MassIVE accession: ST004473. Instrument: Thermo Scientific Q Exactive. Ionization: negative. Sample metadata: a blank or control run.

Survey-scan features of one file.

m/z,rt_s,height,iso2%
116.973,778,1.5e5,-
191.056,778,1.1e5,-
141.070,779,2.5e5,-
225.004,779,4.6e5,-
148.033,780,1.9e5,-
245.067,780,1.2e5,-
282.948,780,1.1e5,-
98.956,780,2.6e5,-
200.945,780,2.5e5,-
241.994,780,3.6e5,-
140.964,780,2.6e5,-
118.942,780,2.1e5,-
178.963,780,1.4e5,-
118.994,780,1.1e5,-
133.014,781,7.7e5,-
189.040,781,5.0e5,-
209.009,782,1.1e5,-
219.051,782,1.1e5,-
88.988,784,7.9e5,-
175.025,786,7.0e5,-
125.900,788,1.4e5,-
321.088,789,1.9e5,-
158.939,789,1.6e5,-
119.077,789,1.2e5,-
218.006,791,1.7e5,-
116.934,791,1.2e5,-
123.902,792,3.8e5,-
196.976,794,1.3e5,-
141.070,796,2.7e5,-
203.023,796,1.2e5,-
161.009,798,2.5e5,-
98.967,798,1.4e5,-
286.974,798,1.2e5,-
125.900,799,1.2e5,-
201.026,803,8.2e5,-
256.996,803,1.2e5,-
299.006,803,1.2e5,-
74.025,803,1.2e5,-
159.894,803,1.2e5,-
263.013,803,1.1e5,-
246.981,804,2.5e5,-
240.871,804,1.3e5,-
160.893,804,1.1e5,-
337.083,804,1.0e5,-
140.963,806,2.5e5,-
162.893,806,1.9e5,-
156.895,806,1.1e5,-
306.077,808,3.0e5,-
98.967,808,1.2e5,-
136.892,810,5.7e5,-
117.929,810,4.9e5,-
236.953,810,3.7e5,-
195.906,810,3.6e5,-
114.934,810,2.5e5,-
135.895,810,2.2e5,-
99.926,810,2.1e5,-
192.911,810,1.3e5,-
118.927,810,1.3e5,-
195.051,811,1.9e5,-
278.001,811,1.5e5,-
132.900,811,1.1e5,-
115.921,811,1.0e5,-
235.954,813,3.2e5,-
611.145,813,1.8e5,-
667.065,813,1.7e5,54
125.900,814,1.2e5,-
272.883,818,3.4e5,-
282.958,818,1.7e5,-
161.914,818,1.4e5,-
181.947,818,1.1e5,-
274.872,820,2.4e5,-
106.041,820,1.5e5,-
74.024,820,1.2e5,-
456.847,820,1.1e5,-
97.006,821,4.9e5,-
296.820,821,3.2e5,-
505.988,821,2.9e5,-
196.976,821,2.5e5,-
532.841,821,2.2e5,-
434.864,821,2.0e5,-
96.933,823,6.0e5,-
426.022,823,1.2e5,-
197.895,825,1.0e6,-
97.006,825,7.6e5,-
96.934,825,5.2e5,-
254.959,825,3.3e5,-
97.974,825,2.6e5,-
198.918,826,5.4e5,-
194.900,826,5.1e5,-
488.877,826,5.1e5,-
132.946,826,4.7e5,-
78.981,826,4.6e5,-
510.859,826,4.6e5,-
195.032,826,3.5e5,-
294.872,826,3.2e5,-
194.859,826,3.1e5,-
198.893,826,3.0e5,-
198.983,826,2.4e5,-
80.963,826,2.3e5,-
432.856,826,1.8e5,-
140.977,826,1.8e5,-
177.010,826,1.3e5,-
706.813,826,1.3e5,-
130.061,826,1.3e5,-
78.933,826,1.3e5,-
118.952,826,1.1e5,-
194.844,826,1.1e5,-
412.882,828,1.0e6,-
158.925,828,5.4e5,-
178.884,828,4.7e5,-
512.823,828,4.2e5,-
610.800,828,2.4e5,-
414.846,828,2.2e5,-
134.943,828,1.8e5,-
196.806,828,1.1e5,-
159.965,830,6.2e5,-
334.880,830,4.4e5,-
194.862,830,2.9e5,-
608.836,830,2.4e5,-
195.035,830,2.2e5,-
586.854,830,1.9e5,-
98.956,830,1.8e5,-
78.986,830,1.3e5,-
232.902,830,1.2e5,-
630.818,831,1.8e5,-
175.946,831,1.5e5,-
78.985,831,1.3e5,-
125.900,831,1.1e5,-
121.031,833,1.1e6,-
103.040,835,2.8e5,-
154.928,835,1.1e5,-
78.982,836,3.1e5,-
195.051,836,1.5e5,-
180.952,836,1.1e5,-
98.967,836,1.1e5,-
96.933,839,6.3e5,-
97.007,839,3.7e5,-
118.994,839,1.3e5,-
78.932,839,1.2e5,-
78.937,840,2.7e5,-
352.890,842,1.9e5,-
74.024,846,1.5e5,-
219.175,846,1.2e5,-
106.041,848,5.6e5,-
120.035,848,3.1e5,-
98.974,849,7.0e5,-
134.895,851,4.1e5,-
96.933,855,3.2e5,-
97.007,859,2.4e5,-
98.967,862,1.1e5,-
140.965,867,1.7e5,-
78.937,867,1.4e5,-
118.994,867,1.2e5,-
154.942,867,1.2e5,-
96.940,869,8.3e5,-
96.933,869,2.4e5,-
73.029,872,4.8e5,-
242.080,872,4.6e5,-
97.006,874,2.4e5,-
120.035,876,3.4e5,-
168.043,878,1.7e5,-
95.980,879,3.4e5,-
76.970,879,3.1e5,-
144.975,882,1.2e5,-
141.071,884,1.8e5,-
119.076,884,1.4e5,-
155.063,884,1.3e5,-
95.010,884,1.1e5,-
74.025,888,1.1e5,-
96.939,889,6.8e5,-
154.940,889,1.4e5,-
94.951,889,1.1e5,-
118.993,891,1.4e5,-
123.902,893,2.2e5,-
155.065,893,1.2e5,-
119.077,893,1.1e5,-
76.970,896,3.1e5,-
96.940,902,4.7e5,-
120.035,902,3.2e5,-
140.965,902,1.4e5,-
96.999,902,4.8e5,-
96.933,903,1.8e5,-
97.005,903,1.8e5,-
106.041,905,5.9e5,-
122.033,905,2.2e5,-
97.000,905,5.5e5,-
141.070,906,1.7e5,-
97.000,906,5.5e5,-
140.965,906,1.6e5,-
118.994,906,1.2e5,-
120.035,907,3.3e5,-
235.954,907,1.2e5,-
101.061,908,2.8e5,-
97.006,908,1.7e5,-
76.970,909,3.1e5,-
122.033,909,2.3e5,-
97.000,909,5.4e5,-
154.941,910,1.2e5,-
94.952,910,1.1e5,-
97.000,911,5.4e5,-
